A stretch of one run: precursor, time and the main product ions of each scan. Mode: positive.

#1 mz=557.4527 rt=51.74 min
239.2646 / 52, 300.3276 / 238
301.3733 / 55, 372.3394 / 65
394.3766 / 57, 425.4930 / 41
499.5343 / 125, 501.4857 / 107
521.6262 / 48, 522.4909 / 49
538.6460 / 178, 539.5891 / 999
540.4814 / 289, 548.8076 / 107

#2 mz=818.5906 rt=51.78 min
184.0798 / 114, 458.3582 / 49
561.6418 / 49, 633.7505 / 999
659.5850 / 52, 677.6661 / 56
688.8110 / 54, 720.7501 / 57
731.7727 / 62, 733.6719 / 107
758.8816 / 98, 760.6978 / 90
800.7512 / 530, 801.6145 / 254

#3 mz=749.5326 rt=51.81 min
184.0331 / 999, 184.9791 / 282
186.1240 / 138, 392.4355 / 96
497.4342 / 120, 564.5355 / 207
577.6667 / 168, 651.5922 / 148
661.5876 / 121, 690.5757 / 290
691.7765 / 164, 693.6465 / 97
731.6265 / 581, 732.6041 / 278

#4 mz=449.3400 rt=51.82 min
85.1097 / 174, 141.1494 / 331
142.1864 / 221, 289.1931 / 220
290.1385 / 543, 291.2274 / 431
308.2410 / 208, 309.2291 / 154
323.3470 / 99, 373.4092 / 116
389.4724 / 98, 391.4249 / 155
431.5023 / 999, 433.1378 / 347

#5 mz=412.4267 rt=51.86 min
123.1231 / 21, 171.0356 / 22
283.0717 / 22, 301.2444 / 152
313.3399 / 39, 322.6743 / 20
338.4042 / 54, 353.4059 / 19
356.4412 / 23, 370.3877 / 52
377.3683 / 23, 394.4537 / 999
395.3684 / 210, 404.3621 / 50

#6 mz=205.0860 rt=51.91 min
96.9062 / 299, 99.0742 / 338
102.1172 / 310, 134.1171 / 396
149.1317 / 525, 154.0658 / 330
163.1102 / 448, 177.1260 / 369
183.7901 / 438, 187.1105 / 528
188.1639 / 999

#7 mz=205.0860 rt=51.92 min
117.1224 / 33, 121.1434 / 136
125.1415 / 69, 134.1692 / 121
135.1785 / 61, 145.1924 / 179
149.0892 / 999, 158.9664 / 53
177.1256 / 113, 187.1792 / 486
199.1824 / 22

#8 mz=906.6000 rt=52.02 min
286.9747 / 999, 287.7076 / 106
355.1374 / 93, 429.2124 / 398
582.6444 / 771, 646.7086 / 128
789.8285 / 124, 794.7494 / 151
846.7578 / 128, 848.7089 / 225
872.0403 / 95, 887.6793 / 117
888.8223 / 609, 889.8026 / 354

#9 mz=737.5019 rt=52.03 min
135.0428 / 55, 170.2020 / 57
183.9507 / 52, 184.0734 / 999
185.0773 / 152, 186.0770 / 97
391.0261 / 56, 447.8018 / 54
554.4924 / 214, 584.4481 / 51
605.3729 / 97, 623.4014 / 61
639.4335 / 111, 678.4783 / 118

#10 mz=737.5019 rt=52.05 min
184.0969 / 283, 441.3578 / 65
552.6566 / 384, 595.5467 / 49
596.6586 / 329, 607.4785 / 55
639.6049 / 305, 647.6309 / 62
678.5233 / 824, 679.5616 / 999
680.4742 / 51, 718.7949 / 130
719.6926 / 399, 720.6320 / 139

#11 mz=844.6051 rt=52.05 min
91.0394 / 13, 95.0855 / 11
127.0394 / 13, 184.0733 / 146
247.2424 / 10, 252.2683 / 111
256.2631 / 26, 264.2686 / 999
282.2791 / 107, 490.4996 / 21
502.4983 / 49, 504.5151 / 40
520.5085 / 70, 682.5604 / 20

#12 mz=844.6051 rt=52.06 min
184.1269 / 25, 264.3145 / 692
265.0168 / 24, 282.3190 / 24
490.6595 / 46, 501.8586 / 60
502.5669 / 969, 520.5923 / 999
562.4480 / 47, 659.6664 / 755
660.3696 / 53, 682.6516 / 599
786.7089 / 37, 826.9036 / 118

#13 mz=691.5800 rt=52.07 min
184.0370 / 999, 548.5411 / 13
549.6457 / 13, 550.6486 / 56
583.4493 / 10, 631.6742 / 15
673.6333 / 147, 674.4534 / 23

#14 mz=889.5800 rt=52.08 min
339.3755 / 70, 581.4297 / 187
607.3578 / 81, 627.6898 / 66
628.7905 / 146, 629.7094 / 999
647.8044 / 129, 704.7328 / 83
752.0740 / 64, 757.7887 / 207
758.7058 / 751, 829.9969 / 73
871.0382 / 63, 871.7552 / 496

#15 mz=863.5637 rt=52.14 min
540.3496 / 91, 549.4889 / 120
603.6932 / 999, 672.6239 / 125
678.7422 / 94, 680.6838 / 73
701.8586 / 111, 718.7609 / 74
731.7350 / 379, 732.7133 / 583
782.6461 / 89, 828.6538 / 174
845.6951 / 881, 846.7655 / 174

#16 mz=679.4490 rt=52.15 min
184.0733 / 88, 185.0768 / 23
264.2686 / 19, 493.2497 / 61
494.2533 / 142, 495.2662 / 33
496.2689 / 82, 549.3123 / 183
550.3162 / 780, 552.3317 / 68
605.3762 / 105, 606.3785 / 999
608.3939 / 20, 662.4415 / 452

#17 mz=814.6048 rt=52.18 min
184.0535 / 685, 185.0294 / 41
529.4927 / 25, 562.5115 / 23
627.7521 / 88, 628.6659 / 91
629.6711 / 999, 631.6550 / 23
666.7191 / 26, 673.7324 / 45
716.6794 / 44, 755.5681 / 62
756.7391 / 79, 796.8186 / 203

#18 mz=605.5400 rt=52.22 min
263.2426 / 57, 265.2389 / 243
266.2330 / 223, 267.2278 / 76
291.2510 / 66, 319.2752 / 63
320.2959 / 84, 321.3048 / 91
322.2945 / 54, 347.3497 / 60
348.3762 / 103, 530.5643 / 94
548.7655 / 97, 549.4015 / 999

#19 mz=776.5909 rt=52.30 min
184.0161 / 552, 440.4580 / 17
522.5618 / 36, 556.6357 / 215
577.6141 / 135, 591.6823 / 230
593.6344 / 26, 604.6090 / 21
635.7465 / 24, 717.5035 / 278
718.6196 / 999, 732.7146 / 45
758.6226 / 118, 759.6726 / 91

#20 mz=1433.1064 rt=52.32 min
685.6680 / 31, 703.6431 / 615
704.4598 / 15, 717.6998 / 25
730.6069 / 790, 731.4080 / 11
744.6564 / 96, 833.7499 / 14
886.7611 / 20, 913.6829 / 999
914.4302 / 26

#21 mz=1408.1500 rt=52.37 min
367.2903 / 13, 685.6453 / 13
686.6694 / 32, 687.6832 / 16
703.6505 / 604, 704.6787 / 999
705.6643 / 417, 717.6497 / 30
718.6838 / 40, 719.6307 / 20
886.7072 / 357, 887.7589 / 691
888.7416 / 429, 889.4792 / 16

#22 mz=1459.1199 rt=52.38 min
685.7048 / 12, 703.6490 / 510
704.6464 / 14, 717.7117 / 29
756.6481 / 781, 757.7600 / 12
770.6801 / 83, 859.8252 / 15
886.6443 / 17, 938.0930 / 10
939.7018 / 999, 940.6309 / 23
1400.2679 / 13

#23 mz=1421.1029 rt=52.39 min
685.7714 / 19, 703.6251 / 575
704.3695 / 21, 717.6326 / 35
718.6215 / 687, 719.4779 / 14
732.6271 / 92, 821.6979 / 19
842.6842 / 15, 886.8689 / 18
900.1780 / 11, 901.6904 / 999
902.6028 / 13

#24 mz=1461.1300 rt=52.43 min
703.6970 / 381, 704.7186 / 513
705.6892 / 178, 730.6423 / 182
731.6844 / 97, 756.6948 / 554
757.7156 / 759, 758.6831 / 296
770.7343 / 70, 771.7230 / 91
772.6686 / 36, 939.7554 / 560
940.7947 / 999, 941.7817 / 483

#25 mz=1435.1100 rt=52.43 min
703.6642 / 435, 704.6856 / 547
705.6829 / 172, 717.7842 / 25
718.7302 / 45, 730.6068 / 566
731.6436 / 809, 732.7016 / 345
744.6863 / 48, 745.6915 / 105
913.7413 / 579, 914.7477 / 999
915.7094 / 516, 1375.3380 / 22

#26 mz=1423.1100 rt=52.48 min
686.6877 / 23, 703.6967 / 359
704.6697 / 471, 705.6681 / 235
717.9705 / 38, 718.6436 / 440
719.6310 / 697, 720.6479 / 258
732.7577 / 49, 733.7288 / 90
734.6373 / 40, 901.7201 / 528
902.7360 / 999, 903.6964 / 500

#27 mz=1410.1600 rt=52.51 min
98.9845 / 20, 104.1072 / 12
124.9999 / 54, 184.0734 / 999
185.0771 / 209, 186.0777 / 109
187.0812 / 14, 1151.2748 / 10

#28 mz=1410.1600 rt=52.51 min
686.7044 / 31, 703.6645 / 281
704.7001 / 783, 705.6687 / 999
706.6698 / 697, 707.6757 / 235
718.7588 / 36, 719.7229 / 37
720.7197 / 23, 886.7925 / 119
887.7750 / 385, 888.7682 / 756
889.7595 / 635, 890.7682 / 288

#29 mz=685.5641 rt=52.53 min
184.0548 / 735, 264.2847 / 30
429.2021 / 31, 430.2625 / 60
502.5970 / 284, 516.6069 / 46
626.0048 / 80, 626.6279 / 999
627.2894 / 39

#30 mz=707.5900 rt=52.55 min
104.1072 / 13, 124.9999 / 26
127.0037 / 11, 184.0735 / 999
185.0771 / 399, 186.0778 / 467
187.0813 / 111, 188.0822 / 18

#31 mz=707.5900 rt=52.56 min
184.0776 / 999, 185.1038 / 481
186.0837 / 455, 187.0715 / 143
188.1677 / 28, 583.6172 / 12
647.6353 / 26, 648.5702 / 23
687.8159 / 28, 688.8748 / 45
689.7134 / 206

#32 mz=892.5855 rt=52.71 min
310.3859 / 235, 631.7052 / 218
632.7262 / 577, 635.6305 / 200
678.6298 / 214, 760.8781 / 658
761.6831 / 999, 810.7191 / 213
832.8959 / 260, 833.8430 / 230
834.8445 / 415, 857.5391 / 201
874.7992 / 729, 875.8032 / 988

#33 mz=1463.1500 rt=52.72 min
703.7036 / 526, 704.7279 / 154
705.6801 / 141, 706.7351 / 76
756.7106 / 50, 757.6931 / 116
758.7036 / 220, 759.6772 / 244
760.6926 / 712, 774.6016 / 96
940.7682 / 110, 941.7833 / 214
942.8353 / 326, 943.8704 / 999

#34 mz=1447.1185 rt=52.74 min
685.7756 / 28, 702.8003 / 13
703.6899 / 545, 704.7665 / 32
717.6779 / 25, 742.7722 / 23
743.6584 / 35, 744.6804 / 808
758.7594 / 80, 847.7756 / 20
886.8813 / 13, 927.1177 / 111
927.7517 / 999, 1388.2516 / 13

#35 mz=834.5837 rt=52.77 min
184.0395 / 172, 563.5927 / 91
647.5614 / 158, 660.5844 / 105
662.6340 / 50, 674.5913 / 95
675.6149 / 999, 676.5736 / 399
692.5520 / 80, 702.6058 / 52
703.6670 / 347, 704.5892 / 463
720.5939 / 201, 788.7198 / 167

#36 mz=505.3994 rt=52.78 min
184.1381 / 71, 223.1613 / 57
266.3301 / 95, 283.1432 / 44
403.2068 / 39, 417.2049 / 44
447.4999 / 51, 449.7475 / 44
459.5125 / 80, 469.5580 / 101
474.9221 / 55, 487.5384 / 999
488.5085 / 187, 497.0596 / 148

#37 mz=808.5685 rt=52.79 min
184.0469 / 481, 222.0599 / 104
537.3755 / 456, 606.5167 / 137
620.6573 / 124, 621.5471 / 726
648.5836 / 174, 649.5369 / 572
650.5413 / 999, 666.4985 / 389
678.6079 / 277, 694.6323 / 115
749.6122 / 157, 762.7028 / 369

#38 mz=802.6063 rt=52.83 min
184.0750 / 935, 445.4301 / 49
503.5362 / 52, 504.4663 / 122
603.7302 / 698, 617.6426 / 292
619.5718 / 202, 683.6926 / 66
701.5748 / 37, 742.6859 / 83
743.6006 / 999, 744.5725 / 141
784.7748 / 360, 785.7252 / 79

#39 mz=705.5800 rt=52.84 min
104.1073 / 10, 125.0000 / 25
184.0736 / 999, 185.0773 / 256
186.0779 / 112

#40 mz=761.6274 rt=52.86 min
183.9912 / 999, 184.9936 / 230
281.1828 / 28, 340.2850 / 28
365.4283 / 26, 431.1630 / 43
576.5410 / 127, 610.3698 / 23
620.6372 / 95, 683.6628 / 24
702.6774 / 22, 703.7212 / 48
743.9550 / 22, 744.6841 / 61

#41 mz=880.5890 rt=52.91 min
416.4984 / 180, 489.4550 / 152
556.6628 / 328, 603.7075 / 222
618.6940 / 149, 620.7132 / 277
673.8020 / 236, 718.0203 / 358
718.6334 / 151, 822.7931 / 342
844.9697 / 181, 845.7570 / 197
862.8157 / 999, 865.7893 / 172

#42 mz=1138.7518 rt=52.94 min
563.2438 / 286, 619.4156 / 322
675.4156 / 508, 728.5154 / 168
729.3547 / 961, 731.4940 / 687
784.5791 / 249, 785.4008 / 943
787.5200 / 152, 839.8751 / 86
841.3707 / 999, 843.6150 / 171
897.5381 / 334, 953.5554 / 86

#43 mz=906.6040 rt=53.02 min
287.0474 / 263, 429.2332 / 298
604.7169 / 267, 646.6008 / 162
786.6606 / 142, 788.4049 / 116
794.6885 / 117, 812.6095 / 127
848.6310 / 187, 870.9125 / 159
871.9000 / 214, 884.5632 / 215
888.7440 / 999, 889.6438 / 430

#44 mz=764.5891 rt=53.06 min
184.0309 / 169, 185.1397 / 33
577.6865 / 158, 578.6422 / 260
579.6394 / 999, 603.6804 / 61
623.5889 / 681, 666.5999 / 50
705.6896 / 53, 706.6793 / 216
721.5021 / 50, 725.7344 / 32
729.6958 / 32, 746.7285 / 165

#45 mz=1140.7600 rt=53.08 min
621.5094 / 258, 676.5061 / 480
677.4727 / 235, 729.2078 / 237
730.2811 / 782, 731.4547 / 760
732.6089 / 546, 733.5830 / 411
786.4117 / 999, 787.4030 / 926
841.4377 / 231, 842.5466 / 854
843.4945 / 705, 899.5103 / 353

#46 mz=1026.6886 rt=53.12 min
302.2962 / 19, 522.5722 / 226
540.6146 / 999, 541.5125 / 28
550.7914 / 24, 702.7584 / 266
744.7322 / 26, 863.9177 / 37
864.8276 / 450, 904.7833 / 23
967.3953 / 33, 968.7842 / 35
1008.9110 / 326, 1009.7616 / 47

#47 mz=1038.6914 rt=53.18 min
534.6531 / 317, 552.6112 / 95
696.7701 / 38, 713.6914 / 35
714.7240 / 32, 856.0164 / 40
858.7646 / 122, 876.8456 / 114
918.3730 / 32, 953.6501 / 35
961.8743 / 30, 994.8519 / 29
1020.8082 / 999, 1021.8610 / 37

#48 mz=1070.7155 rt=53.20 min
480.4749 / 10, 498.4083 / 138
548.6717 / 13, 566.6362 / 172
584.6545 / 999, 585.7097 / 15
746.6626 / 246, 756.7871 / 14
757.7152 / 34, 890.7543 / 18
907.9497 / 70, 908.8237 / 365
909.7643 / 12, 1052.8027 / 79

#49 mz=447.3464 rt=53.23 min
85.0676 / 251, 99.0761 / 165
141.0871 / 793, 148.9520 / 51
166.7940 / 16, 286.7614 / 21
289.1469 / 999, 290.0245 / 33
307.1459 / 335, 429.4995 / 35
431.2208 / 27

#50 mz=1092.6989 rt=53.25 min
347.0949 / 9, 365.1052 / 12
509.1481 / 17, 527.1586 / 29
768.5964 / 18, 930.6487 / 455
931.6501 / 62, 1092.7024 / 999

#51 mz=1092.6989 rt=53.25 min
930.8198 / 999, 931.8031 / 657

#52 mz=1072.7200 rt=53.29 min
498.4173 / 102, 566.6464 / 92
567.7035 / 151, 568.6937 / 149
584.7037 / 622, 585.6237 / 930
586.6445 / 999, 746.8253 / 151
747.8473 / 269, 748.7756 / 330
908.7402 / 167, 909.8997 / 315
910.7804 / 829, 1054.8059 / 337

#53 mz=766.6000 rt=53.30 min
95.0853 / 19, 109.1011 / 11
123.1164 / 17, 146.9819 / 344
184.0735 / 999, 185.0775 / 74
186.0768 / 17, 238.0824 / 12
377.2718 / 18, 561.4879 / 144
583.4702 / 439, 604.5367 / 13
625.5139 / 45, 707.4630 / 258

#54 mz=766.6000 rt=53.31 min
183.9943 / 79, 467.4587 / 30
483.4781 / 45, 579.6023 / 42
583.5582 / 205, 590.5479 / 44
607.4752 / 19, 608.5524 / 42
625.5342 / 288, 707.5496 / 999
708.5815 / 182, 747.9166 / 29
748.6824 / 102, 749.6465 / 37

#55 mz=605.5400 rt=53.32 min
247.2357 / 130, 248.2463 / 109
264.2146 / 63, 265.2427 / 491
266.2473 / 345, 321.3011 / 117
322.3276 / 120, 341.3311 / 525
342.3484 / 999, 343.3440 / 582
530.7010 / 85, 531.5761 / 120
549.4598 / 88, 587.5981 / 197

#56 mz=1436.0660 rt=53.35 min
706.6541 / 978, 707.6643 / 611
720.7371 / 111, 721.7400 / 87
730.6581 / 999, 731.6479 / 734
744.6825 / 140, 745.6385 / 107
889.7966 / 64, 890.7001 / 41
913.6918 / 64, 914.8236 / 37
1377.2406 / 38, 1378.2335 / 50

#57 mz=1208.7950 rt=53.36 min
257.1393 / 167, 671.4083 / 243
675.3359 / 255, 727.4653 / 589
731.6797 / 280, 783.6028 / 973
837.5638 / 971, 893.5104 / 919
948.1842 / 97, 949.6476 / 999
1005.5287 / 457, 1023.8801 / 93
1174.1356 / 90, 1190.7506 / 204

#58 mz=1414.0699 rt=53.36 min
706.6332 / 716, 707.6417 / 999
708.6406 / 384, 709.6233 / 10
720.6709 / 114, 721.6603 / 141
722.7130 / 65, 889.7773 / 29
890.7634 / 63, 891.7650 / 27
1354.2544 / 32, 1355.1792 / 37

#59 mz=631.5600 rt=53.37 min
177.2210 / 215, 178.2238 / 186
268.2914 / 190, 327.3719 / 183
342.4095 / 627, 343.3967 / 307
345.3401 / 441, 346.3732 / 850
347.3746 / 653, 375.3565 / 160
557.7191 / 478, 573.5296 / 174
575.7400 / 208, 613.6224 / 999

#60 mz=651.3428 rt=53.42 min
151.1352 / 11, 184.0668 / 20
277.2482 / 75, 295.2544 / 679
322.0114 / 345, 371.1812 / 43
594.4698 / 13, 595.5341 / 29
632.7256 / 67, 634.2279 / 999

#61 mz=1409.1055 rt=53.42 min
685.7521 / 20, 702.6726 / 28
703.6875 / 627, 704.7246 / 19
706.0553 / 41, 706.6827 / 725
707.6571 / 21, 717.7751 / 28
720.6726 / 84, 830.6819 / 14
886.9312 / 21, 888.2339 / 12
889.7100 / 999, 890.5610 / 24

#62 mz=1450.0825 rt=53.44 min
706.6339 / 914, 707.4640 / 29
720.1823 / 17, 720.8326 / 117
744.6515 / 999, 745.7056 / 31
746.7690 / 13, 758.7499 / 177
829.8628 / 14, 889.7656 / 53
927.7512 / 73, 928.8379 / 25
929.7848 / 18, 1391.2062 / 65

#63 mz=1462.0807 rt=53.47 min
706.6238 / 824, 707.5303 / 29
720.7493 / 131, 730.6625 / 65
731.6819 / 70, 732.6833 / 30
756.6799 / 999, 757.4721 / 49
770.6841 / 126, 841.9144 / 27
889.7911 / 47, 939.8209 / 81
941.8185 / 26, 1403.1995 / 53

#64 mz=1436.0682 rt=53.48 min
704.7661 / 16, 706.6511 / 958
707.6461 / 39, 720.7042 / 147
729.9730 / 94, 730.6670 / 999
731.6534 / 28, 732.6829 / 27
744.6350 / 147, 889.7146 / 88
890.7404 / 28, 913.7264 / 74
915.8168 / 32, 1377.3164 / 55

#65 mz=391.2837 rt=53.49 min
113.0337 / 246, 135.1671 / 13
148.9638 / 883, 149.8125 / 22
167.0082 / 214, 251.1290 / 24
261.0331 / 216, 279.1364 / 999
333.3300 / 12, 335.3212 / 13
373.3560 / 168, 374.3243 / 11

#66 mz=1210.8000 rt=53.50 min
672.4681 / 236, 693.6459 / 274
729.6017 / 274, 784.5607 / 242
785.6023 / 229, 838.6021 / 512
839.4517 / 276, 841.7513 / 337
894.6213 / 303, 895.5149 / 311
951.5920 / 302, 1006.7170 / 239
1007.7336 / 266, 1193.0779 / 999

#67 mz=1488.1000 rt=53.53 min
706.6414 / 825, 720.6892 / 118
730.6509 / 145, 731.6572 / 132
732.7034 / 195, 744.6968 / 161
756.6434 / 240, 757.6870 / 160
758.6987 / 101, 781.7525 / 63
782.7098 / 999, 796.7120 / 151
965.8304 / 70, 1429.3485 / 64

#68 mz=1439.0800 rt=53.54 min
706.6866 / 929, 707.6754 / 591
708.6506 / 198, 720.6578 / 107
721.6569 / 81, 730.6179 / 139
731.6857 / 275, 732.6608 / 999
733.6510 / 456, 745.6890 / 53
746.7474 / 165, 747.7099 / 67
915.7473 / 54, 1380.2115 / 50

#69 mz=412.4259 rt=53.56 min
171.0477 / 68, 189.0151 / 126
300.3265 / 354, 301.1416 / 999
305.8023 / 73, 324.3616 / 111
326.3455 / 163, 351.3647 / 79
366.4098 / 607, 370.3681 / 422
382.3989 / 101, 392.1082 / 65
394.4040 / 559, 395.3889 / 306

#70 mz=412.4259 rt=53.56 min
166.1507 / 30, 194.1386 / 32
301.1699 / 217, 312.3568 / 28
351.4006 / 121, 352.4071 / 116
354.3036 / 102, 367.4355 / 65
370.4501 / 472, 384.4409 / 731
393.7743 / 61, 394.4201 / 999
395.3896 / 928, 396.4469 / 73

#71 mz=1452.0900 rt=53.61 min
706.6624 / 712, 707.6448 / 861
708.6466 / 292, 720.7767 / 125
721.7776 / 147, 732.6990 / 55
744.6520 / 718, 745.6757 / 999
746.6564 / 425, 758.6914 / 87
759.6765 / 150, 760.6959 / 68
928.8273 / 83, 1393.2823 / 61

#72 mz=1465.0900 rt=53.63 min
706.6731 / 524, 707.6858 / 712
708.6676 / 471, 721.6703 / 95
732.6915 / 999, 733.6686 / 494
746.7332 / 149, 756.6730 / 427
757.6877 / 870, 758.6849 / 764
759.7722 / 200, 771.6770 / 99
772.6914 / 123, 1405.2977 / 112

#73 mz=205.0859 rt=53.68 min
105.0187 / 39, 114.1449 / 45
149.1774 / 999, 159.0576 / 62
169.1127 / 60, 188.1372 / 513

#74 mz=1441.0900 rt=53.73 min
706.7031 / 549, 707.6731 / 898
708.6837 / 700, 709.6930 / 195
720.8079 / 76, 721.6960 / 124
722.7452 / 114, 732.7395 / 539
733.7018 / 999, 734.6831 / 765
735.6614 / 246, 746.7338 / 77
747.7032 / 169, 748.6897 / 120

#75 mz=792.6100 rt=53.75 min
99.1234 / 34, 146.9817 / 269
164.9672 / 26, 184.0734 / 999
185.0774 / 86, 365.1980 / 26
454.7247 / 24, 458.0961 / 24
491.2764 / 24, 493.3958 / 31
510.9446 / 33, 587.5023 / 88
609.4811 / 136, 761.8043 / 25

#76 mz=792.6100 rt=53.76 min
184.0658 / 132, 493.5468 / 191
509.4846 / 229, 605.6246 / 146
606.8240 / 101, 607.7587 / 274
609.6103 / 159, 616.4576 / 163
633.6025 / 158, 634.5114 / 249
651.6293 / 190, 733.6277 / 999
758.6698 / 129, 774.7571 / 239

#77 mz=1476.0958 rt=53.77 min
706.6466 / 162, 720.6981 / 33
730.6321 / 45, 731.8427 / 62
732.6509 / 924, 744.6485 / 999
745.7141 / 64, 746.7184 / 119
757.6581 / 40, 758.7266 / 140
770.6704 / 203, 915.8124 / 53
927.7935 / 58, 1417.2788 / 57

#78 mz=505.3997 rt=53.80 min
251.2961 / 90, 281.1033 / 63
282.1442 / 70, 343.3300 / 80
386.3952 / 110, 428.4049 / 74
435.5038 / 85, 447.5107 / 75
448.5281 / 665, 449.4206 / 135
478.4969 / 110, 487.5645 / 999
488.5292 / 362, 497.0919 / 114

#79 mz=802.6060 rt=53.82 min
184.0646 / 286, 184.8602 / 17
504.3841 / 12, 522.5575 / 13
538.4609 / 14, 603.7785 / 142
617.6881 / 999, 618.4968 / 24
619.6318 / 15, 743.6869 / 83
784.7274 / 222, 785.7489 / 11

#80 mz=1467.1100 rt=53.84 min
732.7017 / 487, 733.6793 / 999
734.6489 / 663, 735.6213 / 130
746.7008 / 72, 747.6842 / 131
748.6628 / 112, 749.7035 / 23
760.6840 / 20, 915.7614 / 25
916.7548 / 56, 917.7273 / 44
1407.2252 / 55, 1408.2814 / 27

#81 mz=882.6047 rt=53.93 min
442.2955 / 302, 480.5242 / 301
610.4856 / 279, 622.7244 / 941
623.3653 / 320, 684.7393 / 492
691.5963 / 999, 805.7916 / 268
806.8997 / 296, 810.8781 / 384
822.8613 / 353, 824.8921 / 505
864.7681 / 977, 865.8260 / 557

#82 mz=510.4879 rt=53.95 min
103.0957 / 61, 104.1075 / 157
144.9155 / 57, 184.0733 / 999
226.0829 / 90, 240.2695 / 320
254.2475 / 310, 264.2687 / 100
268.2994 / 533, 282.2799 / 545
296.3315 / 340, 310.3111 / 367
444.7393 / 62, 492.5145 / 395

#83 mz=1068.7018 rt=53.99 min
564.6514 / 241, 582.7003 / 156
692.4824 / 138, 693.5390 / 125
694.4706 / 181, 710.2556 / 31
712.2889 / 37, 726.8937 / 72
734.9530 / 27, 888.8988 / 130
906.8000 / 179, 1014.6433 / 35
1050.8335 / 999, 1051.8823 / 34

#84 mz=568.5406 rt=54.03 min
184.0947 / 54, 315.3638 / 56
370.3422 / 52, 466.4564 / 102
492.6032 / 158, 508.5055 / 225
509.9913 / 53, 512.4474 / 148
524.4673 / 56, 532.5576 / 70
533.4592 / 93, 549.5904 / 83
550.5442 / 999, 551.5929 / 624

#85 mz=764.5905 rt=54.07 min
184.1451 / 90, 185.0290 / 14
283.1892 / 15, 339.3271 / 18
577.6035 / 22, 578.5935 / 69
579.6177 / 233, 580.3247 / 17
623.6096 / 999, 705.6125 / 52
706.6653 / 355, 729.7334 / 17
746.6445 / 132, 747.7751 / 15

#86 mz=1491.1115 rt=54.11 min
732.6815 / 966, 733.6721 / 941
734.7739 / 351, 746.6448 / 174
747.8269 / 154, 757.7147 / 104
758.7021 / 747, 759.7020 / 999
760.6938 / 567, 772.7755 / 93
773.8126 / 117, 774.7823 / 87
942.8936 / 103, 1432.3329 / 72

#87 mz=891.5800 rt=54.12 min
564.6293 / 48, 629.7952 / 88
630.7009 / 138, 631.7566 / 464
706.7711 / 47, 708.6794 / 55
732.7266 / 87, 759.7872 / 95
760.7855 / 999, 834.1343 / 51
855.9283 / 66, 872.7941 / 48
873.7981 / 165, 875.0670 / 56

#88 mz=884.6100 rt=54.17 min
283.0840 / 171, 617.2736 / 166
627.8291 / 153, 644.4730 / 165
722.9053 / 212, 725.4200 / 248
733.7135 / 164, 811.5604 / 209
822.5996 / 229, 826.7213 / 202
839.9053 / 279, 861.0482 / 190
866.7167 / 999, 867.6063 / 814

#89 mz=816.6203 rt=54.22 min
184.1002 / 138, 352.3577 / 10
629.7667 / 62, 630.7604 / 161
631.6525 / 999, 632.5253 / 26
700.3997 / 11, 718.5659 / 21
756.7637 / 18, 757.6873 / 34
758.7018 / 74, 760.2754 / 14
798.7271 / 75, 799.6648 / 13

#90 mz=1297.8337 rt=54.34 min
381.7247 / 52, 566.8555 / 141
631.9059 / 36, 682.8895 / 179
740.1656 / 48, 844.9663 / 261
865.6490 / 166, 1005.8566 / 345
1007.0270 / 999, 1007.7422 / 250
1115.1534 / 146, 1138.7372 / 349
1238.1564 / 138, 1280.0286 / 356

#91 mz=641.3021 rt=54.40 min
267.2587 / 550, 268.1157 / 22
340.0517 / 202, 621.1429 / 12
622.2161 / 15, 622.8389 / 51
624.2330 / 999

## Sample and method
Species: Homo sapiens
Mass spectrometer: LTQ Orbitrap Velos
This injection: method: lipidomics, positive mode, LC-MS/MS, LTQ Orbitrap Velos; time: 36 h; material: primary human airway epithelial cells; treatment: icMERS-CoV infection; extract: MPLEx chloroform/methanol, lipid phase
Data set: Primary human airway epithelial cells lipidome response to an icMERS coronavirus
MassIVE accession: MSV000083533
